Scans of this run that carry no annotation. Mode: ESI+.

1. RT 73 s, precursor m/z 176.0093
156.960 12
147.005 29
146.989 8
146.007 43
142.065 8
139.004 8
138.951 8
137.002 72
136.915 11
135.040 9
130.043 8
119.930 7
117.000 14
116.004 77
108.988 7
107.997 8
107.000 74
101.003 33
100.076 7
98.992 14
97.994 100
91.032 9

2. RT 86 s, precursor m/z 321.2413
319.219 6
262.997 10
259.004 9
242.984 8
241.990 5
240.988 28
228.930 8
193.940 8
188.142 8
184.977 7
180.982 24
168.958 8
166.966 7
164.976 9
163.974 8
162.973 100
105.066 10
74.920 9

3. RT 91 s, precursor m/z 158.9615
148.001 6
147.013 6
146.005 23
141.958 6
140.994 19
140.952 7
138.999 6
138.000 30
137.000 28
118.028 6
117.932 7
117.001 11
116.974 14
116.004 71
112.993 6
108.995 6
107.998 14
106.999 94
98.993 20
98.934 6
97.994 100
97.968 12

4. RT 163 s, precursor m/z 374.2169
374.215 100
372.196 11
358.202 6
357.214 6
348.994 7
324.185 6
294.955 7
288.924 7
283.098 8
262.130 6
257.986 6
245.901 6
236.875 6
224.945 7
220.079 7
216.923 6
215.074 6
210.129 8
202.072 8
156.102 7
144.906 6
101.000 7

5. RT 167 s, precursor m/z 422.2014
422.199 100
420.188 8
419.216 10
419.174 8
408.218 16
406.204 30
405.198 9
404.190 19
374.174 9
346.189 11
310.154 11
305.134 9
304.136 37
289.145 11
288.140 26
241.112 11
224.115 13
181.092 11
177.131 8
161.098 10
130.072 8
114.036 8

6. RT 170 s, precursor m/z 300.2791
300.276 100
291.062 8
263.750 9
263.727 8
257.242 14
240.978 8
235.161 7
229.095 9
228.930 8
223.932 8
221.110 7
220.937 8
219.106 13
215.998 7
209.156 13
201.069 7
179.964 7
177.115 7
171.125 13
141.146 11
140.141 8
109.028 7

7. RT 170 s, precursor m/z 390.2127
390.209 60
388.193 32
376.229 77
375.213 34
374.212 100
358.223 37
358.065 12
357.214 18
356.206 20
343.194 14
342.188 49
332.126 12
318.149 14
304.132 12
276.135 13
239.116 13
222.093 14
150.023 16
149.025 16
148.016 13
143.085 13
140.053 15

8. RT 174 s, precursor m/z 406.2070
406.204 100
404.187 7
392.226 13
391.211 9
390.208 21
388.189 10
374.212 7
372.197 5
360.203 6
306.154 5
288.141 18
280.133 4
261.130 4
257.092 5
243.122 4
192.088 5
181.087 4
166.070 5
162.094 4
121.064 4
117.072 4
97.010 4

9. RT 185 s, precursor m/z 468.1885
468.186 100
448.303 19
430.295 15
418.138 12
414.135 15
413.274 17
412.290 18
412.123 13
391.200 17
358.186 13
337.081 28
319.242 12
285.087 13
251.131 26
250.125 47
216.091 12
197.046 14
168.046 18
166.069 13
140.051 17
113.027 12
105.062 14

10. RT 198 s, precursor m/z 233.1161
233.113 100
201.098 3
191.074 6
187.068 4
184.073 3
176.058 4
171.037 4
170.961 4
170.060 3
169.103 4
167.013 3
166.109 4
163.077 5
158.152 5
155.067 4
150.064 3
138.026 3
134.976 3
132.084 3
131.088 4
127.013 3
105.066 6

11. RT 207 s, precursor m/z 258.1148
258.112 100
256.264 9
256.098 8
242.040 7
219.097 25
211.115 24
196.066 6
195.081 7
194.117 10
189.166 13
181.065 6
179.965 10
179.125 32
177.139 7
171.123 7
155.088 10
153.066 6
152.069 21
150.090 16
137.081 14
131.087 7
95.033 9

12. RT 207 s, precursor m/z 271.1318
271.130 100
255.140 8
251.068 8
239.098 9
230.889 7
224.015 8
220.074 8
210.095 8
188.098 10
185.132 7
183.112 8
178.033 8
173.094 7
169.064 12
158.068 7
158.023 9
157.101 10
147.049 9
143.077 9
131.046 7
113.097 7
98.034 8

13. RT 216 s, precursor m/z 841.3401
455.134 16
454.129 41
453.135 26
452.130 100
448.202 13
446.200 11
434.121 15
422.126 10
420.100 22
416.212 11
404.087 14
402.094 17
373.074 29
371.072 38
353.058 12
341.054 8
339.048 14
323.031 16
321.039 19
319.073 9
276.053 10
155.082 10

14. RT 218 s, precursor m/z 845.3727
457.151 19
456.145 47
455.152 29
454.147 100
452.130 10
438.137 16
436.135 30
375.089 29
374.089 14
373.089 59
357.078 17
355.080 31
340.123 9
339.106 13
325.050 8
323.090 22
323.049 13
321.089 32
309.090 13
307.075 8
235.058 8
218.992 9

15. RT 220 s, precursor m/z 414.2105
414.208 100
408.214 2
398.212 3
397.197 6
396.198 17
378.865 2
369.168 2
366.132 2
346.202 2
337.180 2
333.164 3
290.112 2
281.105 2
236.113 2
235.126 2
220.050 3
210.092 2
191.109 2
187.073 7
170.067 2
166.066 2
89.041 2

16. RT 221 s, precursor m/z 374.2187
374.215 100
372.150 6
350.043 5
343.217 6
342.184 7
324.173 5
310.222 5
288.146 5
278.970 5
276.205 5
251.153 5
242.062 6
220.000 6
200.153 5
172.128 9
166.063 5
161.094 13
147.092 6
137.042 20
133.104 5
133.062 7
132.093 5

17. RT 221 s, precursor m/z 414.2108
414.208 100
403.303 3
397.196 6
396.198 20
393.207 5
349.188 4
342.956 3
296.190 3
261.140 4
246.090 5
235.126 4
234.062 4
220.053 6
218.126 3
203.072 3
201.092 3
200.153 3
197.051 3
187.073 6
163.104 3
163.003 3
151.051 3

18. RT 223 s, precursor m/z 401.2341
401.228 100
386.170 6
383.240 9
382.232 6
356.139 6
350.163 5
342.212 6
341.206 20
331.191 6
322.205 6
277.215 5
270.093 6
253.150 5
224.080 8
218.093 6
201.103 5
184.093 6
181.062 6
175.074 7
173.096 5
139.054 6
133.102 7

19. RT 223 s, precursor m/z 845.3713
456.148 46
455.150 30
454.146 100
438.129 25
437.141 25
436.137 48
375.089 45
374.086 20
373.089 71
357.077 27
355.079 28
353.070 18
350.060 13
337.074 13
325.050 13
323.048 17
322.089 13
321.090 28
313.101 15
237.014 12
227.143 14
220.987 22

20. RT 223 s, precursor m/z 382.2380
382.234 100
344.122 7
342.161 9
334.164 7
284.211 25
283.199 9
240.124 8
229.153 9
215.149 8
205.080 7
196.136 7
189.024 7
173.134 8
167.144 8
167.000 7
165.105 7
164.862 7
160.123 7
147.080 12
141.986 8
135.116 7
119.088 7

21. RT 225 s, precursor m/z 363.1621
363.161 100
345.245 17
326.227 10
318.927 11
317.209 22
301.172 10
269.140 11
235.156 12
229.096 10
228.171 10
217.076 10
207.146 10
202.136 10
185.145 10
183.116 10
169.111 16
169.052 12
133.102 10
122.104 10
121.099 10
121.065 11
89.081 10

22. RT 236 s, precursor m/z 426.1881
426.186 100
424.218 9
408.173 14
396.173 6
374.284 7
364.074 6
293.168 6
261.106 7
245.043 6
234.111 6
196.118 7
181.089 7
171.082 6
166.071 20
153.062 8
147.079 8
139.031 7
138.039 6
137.064 6
132.082 7
119.849 6
97.010 10

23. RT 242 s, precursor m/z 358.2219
358.219 100
328.197 11
327.196 20
326.192 72
291.205 6
212.943 7
211.142 7
183.103 5
181.091 8
179.087 6
166.068 17
163.060 6
156.092 6
152.856 6
144.076 5
143.090 11
140.055 6
139.045 5
131.090 6
117.067 5
114.034 7
104.065 8

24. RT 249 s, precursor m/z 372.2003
354.924 47
343.186 86
340.173 56
329.175 100
317.172 45
313.213 44
288.160 44
278.711 49
233.115 80
227.151 50
219.056 56
189.865 44
181.084 83
167.067 45
161.094 92
137.038 85
135.118 48
109.072 52
107.054 48
95.056 54
93.895 60
91.051 45

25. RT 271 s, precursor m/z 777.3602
424.144 6
423.183 5
423.141 10
422.138 68
421.142 33
420.143 100
391.134 6
390.123 7
388.115 7
341.082 8
340.087 5
339.083 12
311.068 6
310.076 7
309.071 28
307.054 34
275.083 12
273.071 7
263.077 12
261.070 15
237.065 6
229.014 7

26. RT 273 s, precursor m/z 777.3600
424.143 11
423.144 22
422.139 75
421.141 40
420.142 100
390.125 8
342.087 7
341.082 13
340.085 11
339.085 23
311.073 9
309.072 16
307.057 15
305.093 7
276.091 6
275.082 14
274.068 6
273.069 9
263.067 9
261.068 17
243.058 7
188.972 6

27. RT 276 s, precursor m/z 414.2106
414.206 100
403.415 6
399.225 10
398.211 7
391.158 6
386.672 7
376.312 7
366.193 6
360.249 6
341.171 6
338.848 7
331.202 6
330.156 7
313.173 6
251.043 6
247.173 7
247.123 7
243.088 7
240.979 7
218.088 7
194.126 6
181.081 8

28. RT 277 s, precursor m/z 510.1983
510.194 100
508.241 9
508.195 6
462.145 6
460.017 5
453.030 5
448.914 5
444.174 8
400.234 5
399.237 6
398.228 23
397.088 5
383.076 5
380.998 5
380.219 16
376.245 18
358.236 19
290.133 5
288.920 5
242.114 5
234.085 9
227.137 8

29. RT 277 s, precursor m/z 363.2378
363.234 11
361.237 100
360.233 63
329.195 23
328.191 7
327.189 6
287.162 7
285.152 6
247.132 4
171.112 5
170.105 4
168.066 8
154.049 6
143.083 4
134.092 5
130.074 4
119.087 7
117.051 4
106.075 5
97.009 5
92.054 6
91.053 5

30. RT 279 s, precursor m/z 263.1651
263.164 97
261.131 100
247.169 48
241.001 11
236.058 11
223.119 11
223.003 12
219.137 13
201.126 17
199.074 11
197.116 11
185.085 13
183.119 14
181.966 12
177.126 55
175.077 17
173.105 12
161.094 16
149.132 25
147.121 11
133.103 11
121.065 21

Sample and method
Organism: Cyanobacteria
MS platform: maXis
Preparation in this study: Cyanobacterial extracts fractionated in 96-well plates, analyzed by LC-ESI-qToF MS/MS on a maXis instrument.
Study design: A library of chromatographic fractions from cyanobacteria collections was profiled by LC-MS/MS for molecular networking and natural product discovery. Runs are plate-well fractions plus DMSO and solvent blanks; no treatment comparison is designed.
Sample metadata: method: LC-ESI-qToF MS/MS, maXis
Study: Cyanobacteria
